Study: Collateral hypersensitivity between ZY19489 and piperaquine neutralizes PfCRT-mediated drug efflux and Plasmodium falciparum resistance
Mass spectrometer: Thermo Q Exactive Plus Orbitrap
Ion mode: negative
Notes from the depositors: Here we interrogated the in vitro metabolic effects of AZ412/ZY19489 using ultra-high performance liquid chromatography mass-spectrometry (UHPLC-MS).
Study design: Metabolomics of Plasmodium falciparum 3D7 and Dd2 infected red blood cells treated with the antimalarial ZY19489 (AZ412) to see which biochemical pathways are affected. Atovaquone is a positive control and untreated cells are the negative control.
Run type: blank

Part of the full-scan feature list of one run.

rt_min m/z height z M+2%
1.35 181.067 2.1e5 - -
1.35 181.054 7.4e4 - -
1.36 244.068 2.7e5 1 -
1.36 181.096 1.0e5 - -
1.36 181.064 5.7e4 - -
1.37 271.104 1.0e5 - -
1.37 399.083 6.1e4 - -
1.38 340.198 9.3e4 - -
1.38 228.073 7.8e4 - -
1.39 339.062 6.4e4 - -
1.39 285.120 5.3e4 - -
1.40 370.141 4.0e5 1 51
1.40 219.046 2.3e5 - -
1.40 257.088 1.0e5 - -
1.40 269.125 7.0e4 - -
1.40 263.075 6.1e4 - -
1.40 279.049 5.7e4 - -
1.41 323.097 2.3e5 - -
1.41 339.203 1.4e5 - -
1.42 207.068 1.1e5 - -
1.42 219.143 7.9e4 - -
1.42 180.724 5.3e4 - -
1.47 281.105 1.6e5 - -
1.48 151.061 2.8e5 1 -
1.48 191.074 6.1e4 - -
1.51 209.067 3.6e5 1 -
1.52 199.038 8.4e4 - -
1.52 100.934 8.4e4 - -
1.52 171.043 5.3e4 - -
1.53 130.944 1.2e5 - -
1.58 165.077 8.6e4 - -
1.59 225.098 1.1e5 - -
1.67 239.129 1.3e5 - -
1.69 225.114 7.7e4 1 -
1.84 225.114 8.2e4 - -
2.21 239.129 1.4e5 - -
2.22 225.114 7.8e4 - -
2.56 225.114 7.5e4 - -
2.65 225.114 8.0e4 - -
2.76 225.114 8.1e4 1 -
